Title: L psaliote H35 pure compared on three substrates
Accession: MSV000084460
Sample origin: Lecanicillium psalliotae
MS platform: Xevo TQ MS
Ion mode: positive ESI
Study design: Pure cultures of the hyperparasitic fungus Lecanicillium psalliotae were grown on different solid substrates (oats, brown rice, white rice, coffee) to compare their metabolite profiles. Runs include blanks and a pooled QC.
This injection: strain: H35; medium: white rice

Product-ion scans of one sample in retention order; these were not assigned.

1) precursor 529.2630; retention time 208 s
(94.067 : 348)
(123.111 : 358)
(155.108 : 394)
(173.073 : 445)
(221.039 : 714)
(265.089 : 342)
(345.166 : 428)
(349.122 : 371)
(363.993 : 325)
(366.726 : 371)
(367.126 : 342)
(427.063 : 594)
(429.340 : 360)
(439.155 : 702)
(450.318 : 405)
(471.053 : 999)
(482.196 : 323)
(491.094 : 500)

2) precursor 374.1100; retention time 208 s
(119.085 : 152)
(178.042 : 165)
(207.994 : 154)
(225.069 : 264)
(243.078 : 999)
(269.096 : 180)
(269.125 : 185)
(274.009 : 154)
(276.094 : 181)
(291.994 : 412)
(292.042 : 148)
(315.012 : 300)
(330.132 : 342)
(335.151 : 494)
(335.178 : 239)
(357.124 : 158)
(359.168 : 201)
(360.165 : 149)

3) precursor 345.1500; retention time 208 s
(102.092 : 266)
(136.062 : 999)
(137.058 : 153)
(261.032 : 173)
(298.164 : 137)
(303.083 : 190)
(305.018 : 261)
(305.094 : 147)
(309.164 : 253)
(312.111 : 151)
(313.113 : 164)
(317.176 : 146)
(328.066 : 180)
(329.117 : 249)
(329.155 : 222)
(330.125 : 591)
(330.193 : 501)
(331.185 : 144)

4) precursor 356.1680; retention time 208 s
(229.034 : 195)
(252.125 : 123)
(275.042 : 110)
(303.150 : 110)
(309.174 : 118)
(316.089 : 224)
(317.094 : 189)
(317.135 : 128)
(319.148 : 267)
(321.164 : 999)
(322.160 : 112)
(326.098 : 237)
(337.151 : 99)
(338.189 : 587)
(339.174 : 939)
(340.178 : 330)
(341.090 : 119)
(342.182 : 109)

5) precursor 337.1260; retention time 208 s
(203.024 : 258)
(233.110 : 297)
(249.058 : 321)
(257.067 : 328)
(265.083 : 412)
(290.107 : 326)
(295.113 : 650)
(296.108 : 501)
(297.131 : 999)
(299.103 : 308)
(309.127 : 517)
(313.103 : 565)
(319.174 : 294)
(319.209 : 255)
(321.164 : 734)
(323.094 : 304)
(325.091 : 300)
(337.128 : 258)

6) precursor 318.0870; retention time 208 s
(124.113 : 760)
(161.917 : 289)
(197.025 : 394)
(211.114 : 274)
(235.027 : 566)
(239.065 : 287)
(239.091 : 598)
(240.081 : 276)
(256.060 : 322)
(257.080 : 379)
(279.062 : 361)
(279.082 : 622)
(286.184 : 295)
(299.084 : 296)
(302.118 : 479)
(303.056 : 284)
(303.141 : 320)
(304.191 : 999)

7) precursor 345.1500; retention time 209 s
(136.062 : 999)
(215.093 : 146)
(261.024 : 193)
(262.057 : 189)
(285.044 : 190)
(286.167 : 202)
(303.050 : 286)
(304.083 : 195)
(313.038 : 255)
(314.038 : 146)
(319.110 : 162)
(327.125 : 149)
(328.194 : 148)
(329.201 : 153)
(330.163 : 144)
(330.191 : 754)
(331.054 : 278)
(345.151 : 300)

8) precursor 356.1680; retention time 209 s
(225.025 : 443)
(230.964 : 418)
(243.029 : 999)
(293.116 : 434)
(299.011 : 401)
(315.042 : 353)
(315.156 : 494)
(316.092 : 748)
(317.056 : 393)
(317.090 : 418)
(317.134 : 955)
(319.053 : 425)
(321.166 : 695)
(337.160 : 472)
(338.189 : 720)
(339.087 : 323)
(339.168 : 883)
(342.166 : 463)

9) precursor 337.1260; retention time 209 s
(129.113 : 212)
(237.087 : 217)
(265.087 : 273)
(273.188 : 256)
(277.139 : 399)
(281.094 : 250)
(294.100 : 195)
(297.088 : 474)
(297.111 : 369)
(299.019 : 292)
(299.119 : 194)
(304.118 : 206)
(319.122 : 456)
(319.164 : 268)
(321.029 : 207)
(322.130 : 328)
(323.085 : 328)
(337.128 : 999)

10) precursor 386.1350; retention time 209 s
(147.045 : 367)
(189.009 : 350)
(235.013 : 386)
(238.105 : 327)
(303.114 : 317)
(316.092 : 311)
(323.170 : 356)
(329.132 : 343)
(343.099 : 361)
(344.111 : 508)
(345.097 : 472)
(347.055 : 322)
(349.122 : 999)
(353.083 : 308)
(367.171 : 637)
(369.140 : 628)
(371.114 : 353)
(386.137 : 502)

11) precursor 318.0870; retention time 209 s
(148.024 : 190)
(171.124 : 259)
(176.959 : 188)
(233.904 : 188)
(235.018 : 338)
(239.086 : 441)
(276.967 : 311)
(277.018 : 172)
(278.060 : 331)
(279.079 : 999)
(281.062 : 183)
(281.097 : 236)
(281.283 : 165)
(300.158 : 192)
(301.091 : 213)
(302.121 : 260)
(303.115 : 322)
(304.188 : 420)

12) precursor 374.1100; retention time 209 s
(137.071 : 167)
(142.124 : 999)
(191.077 : 215)
(203.055 : 456)
(216.124 : 439)
(227.172 : 228)
(276.108 : 240)
(317.158 : 241)
(326.037 : 264)
(333.050 : 186)
(333.168 : 185)
(337.087 : 214)
(341.060 : 236)
(341.102 : 206)
(355.061 : 221)
(355.118 : 280)
(359.074 : 661)
(360.075 : 193)

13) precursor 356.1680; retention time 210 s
(144.992 : 148)
(191.085 : 151)
(205.072 : 154)
(207.064 : 150)
(236.971 : 130)
(259.058 : 154)
(259.142 : 305)
(259.158 : 159)
(275.121 : 147)
(303.106 : 179)
(317.120 : 126)
(317.137 : 309)
(318.142 : 178)
(319.106 : 999)
(319.130 : 143)
(321.145 : 144)
(338.184 : 188)
(341.103 : 152)

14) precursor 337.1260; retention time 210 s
(102.089 : 999)
(180.073 : 593)
(233.104 : 576)
(238.052 : 690)
(246.154 : 631)
(259.141 : 614)
(265.079 : 703)
(295.089 : 835)
(295.116 : 812)
(295.142 : 756)
(295.158 : 585)
(295.289 : 625)
(297.131 : 606)
(298.076 : 605)
(309.075 : 832)
(320.109 : 864)
(323.092 : 875)
(323.158 : 588)

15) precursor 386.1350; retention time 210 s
(123.116 : 180)
(147.045 : 513)
(221.038 : 451)
(229.056 : 153)
(235.021 : 205)
(249.031 : 281)
(304.014 : 203)
(311.050 : 405)
(315.072 : 176)
(329.095 : 645)
(330.100 : 202)
(343.107 : 589)
(347.109 : 999)
(348.110 : 258)
(353.059 : 871)
(369.079 : 298)
(370.102 : 315)
(372.130 : 162)

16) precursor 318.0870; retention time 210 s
(147.044 : 109)
(189.020 : 80)
(191.032 : 112)
(192.077 : 63)
(227.069 : 57)
(229.119 : 58)
(233.042 : 74)
(235.019 : 999)
(236.021 : 135)
(243.163 : 68)
(253.029 : 96)
(277.104 : 98)
(279.081 : 72)
(279.121 : 110)
(300.019 : 57)
(301.143 : 74)
(302.174 : 55)
(303.080 : 75)

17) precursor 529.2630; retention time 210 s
(102.092 : 999)
(147.047 : 644)
(244.108 : 296)
(245.035 : 504)
(247.014 : 289)
(319.109 : 967)
(328.141 : 633)
(332.141 : 292)
(342.084 : 237)
(345.165 : 278)
(356.105 : 270)
(368.167 : 248)
(369.102 : 233)
(381.091 : 296)
(413.288 : 392)
(446.251 : 259)
(470.111 : 374)
(529.267 : 307)

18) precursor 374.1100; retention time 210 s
(136.056 : 893)
(142.124 : 478)
(147.045 : 863)
(203.050 : 551)
(249.029 : 666)
(257.105 : 905)
(261.033 : 453)
(291.102 : 446)
(295.048 : 550)
(314.138 : 460)
(315.080 : 499)
(316.085 : 532)
(331.110 : 463)
(333.089 : 999)
(333.136 : 870)
(355.116 : 679)
(358.127 : 789)
(360.131 : 559)

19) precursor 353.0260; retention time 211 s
(144.041 : 92)
(147.045 : 248)
(155.093 : 76)
(201.069 : 191)
(207.022 : 102)
(289.102 : 115)
(291.091 : 77)
(307.108 : 999)
(308.104 : 263)
(308.121 : 136)
(309.070 : 105)
(313.090 : 85)
(315.082 : 86)
(334.156 : 73)
(334.197 : 80)
(335.129 : 112)
(335.149 : 137)
(337.070 : 105)

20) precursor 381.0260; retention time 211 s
(119.049 : 214)
(147.045 : 960)
(191.027 : 303)
(235.019 : 999)
(236.025 : 120)
(301.006 : 134)
(311.052 : 304)
(323.080 : 149)
(334.183 : 116)
(335.096 : 142)
(340.127 : 167)
(341.078 : 126)
(350.034 : 649)
(362.180 : 542)
(363.185 : 200)
(363.200 : 106)
(364.078 : 274)
(365.195 : 173)

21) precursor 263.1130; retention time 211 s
(163.033 : 323)
(185.985 : 268)
(204.002 : 260)
(207.024 : 535)
(219.022 : 391)
(219.063 : 288)
(221.036 : 999)
(222.007 : 339)
(222.040 : 343)
(223.065 : 259)
(223.086 : 257)
(225.037 : 326)
(225.065 : 392)
(231.995 : 786)
(245.151 : 574)
(246.177 : 301)
(247.052 : 278)
(248.049 : 265)

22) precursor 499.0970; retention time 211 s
(102.090 : 135)
(117.038 : 226)
(123.116 : 230)
(145.028 : 514)
(177.053 : 999)
(178.053 : 178)
(303.081 : 263)
(308.014 : 160)
(339.085 : 145)
(351.119 : 169)
(353.060 : 202)
(413.075 : 147)
(413.094 : 138)
(419.081 : 139)
(459.088 : 143)
(463.146 : 538)
(464.140 : 174)
(481.148 : 221)

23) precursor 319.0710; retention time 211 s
(200.071 : 423)
(232.988 : 421)
(235.073 : 432)
(237.991 : 546)
(249.101 : 495)
(276.067 : 436)
(277.055 : 557)
(278.058 : 999)
(279.040 : 709)
(279.086 : 559)
(279.121 : 509)
(280.058 : 512)
(281.067 : 632)
(281.108 : 620)
(304.189 : 458)
(305.065 : 428)
(305.103 : 659)
(319.070 : 485)

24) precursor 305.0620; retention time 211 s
(157.044 : 87)
(162.092 : 103)
(171.062 : 69)
(203.999 : 119)
(219.025 : 44)
(241.065 : 82)
(250.010 : 43)
(259.073 : 256)
(259.088 : 60)
(265.015 : 56)
(265.037 : 44)
(273.168 : 51)
(286.179 : 58)
(287.186 : 48)
(288.195 : 999)
(289.086 : 43)
(289.196 : 186)
(290.142 : 48)

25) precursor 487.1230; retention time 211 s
(127.040 : 302)
(135.042 : 177)
(145.032 : 488)
(163.039 : 999)
(177.053 : 225)
(238.138 : 103)
(243.077 : 194)
(316.983 : 113)
(358.109 : 106)
(402.089 : 113)
(417.198 : 139)
(441.210 : 136)
(445.123 : 192)
(447.094 : 162)
(451.174 : 165)
(456.226 : 134)
(469.149 : 170)
(471.160 : 107)

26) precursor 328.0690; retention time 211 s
(133.966 : 96)
(160.991 : 357)
(171.980 : 92)
(202.978 : 111)
(204.994 : 337)
(228.979 : 193)
(234.044 : 114)
(244.003 : 148)
(246.020 : 380)
(271.030 : 286)
(287.032 : 186)
(288.029 : 415)
(289.038 : 999)
(290.013 : 397)
(290.035 : 293)
(291.017 : 129)
(291.038 : 188)
(313.076 : 85)

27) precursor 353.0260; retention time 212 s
(144.043 : 112)
(172.040 : 30)
(193.060 : 33)
(201.067 : 184)
(202.070 : 42)
(233.009 : 32)
(254.870 : 48)
(274.974 : 29)
(289.099 : 77)
(296.070 : 30)
(307.106 : 999)
(308.111 : 140)
(309.114 : 35)
(315.101 : 44)
(335.082 : 31)
(336.106 : 36)
(337.124 : 38)
(337.268 : 30)

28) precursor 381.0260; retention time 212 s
(169.109 : 397)
(184.134 : 407)
(193.077 : 452)
(237.036 : 691)
(293.094 : 901)
(295.098 : 497)
(299.050 : 905)
(300.056 : 429)
(302.159 : 504)
(336.193 : 403)
(337.111 : 636)
(339.040 : 383)
(344.139 : 538)
(345.095 : 394)
(350.038 : 376)
(362.181 : 999)
(362.233 : 435)
(364.194 : 394)

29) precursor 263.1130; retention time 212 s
(131.082 : 185)
(180.005 : 158)
(190.119 : 182)
(199.110 : 156)
(203.997 : 435)
(205.050 : 178)
(206.017 : 228)
(221.044 : 256)
(222.009 : 266)
(223.056 : 151)
(225.060 : 282)
(231.989 : 999)
(235.074 : 155)
(235.136 : 171)
(246.147 : 151)
(247.128 : 222)
(248.157 : 218)
(263.113 : 440)

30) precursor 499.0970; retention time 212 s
(145.028 : 29)
(163.039 : 21)
(177.055 : 64)
(413.076 : 30)
(463.143 : 999)
(464.147 : 281)
(465.150 : 45)
(481.153 : 275)
(482.161 : 72)
(483.151 : 39)
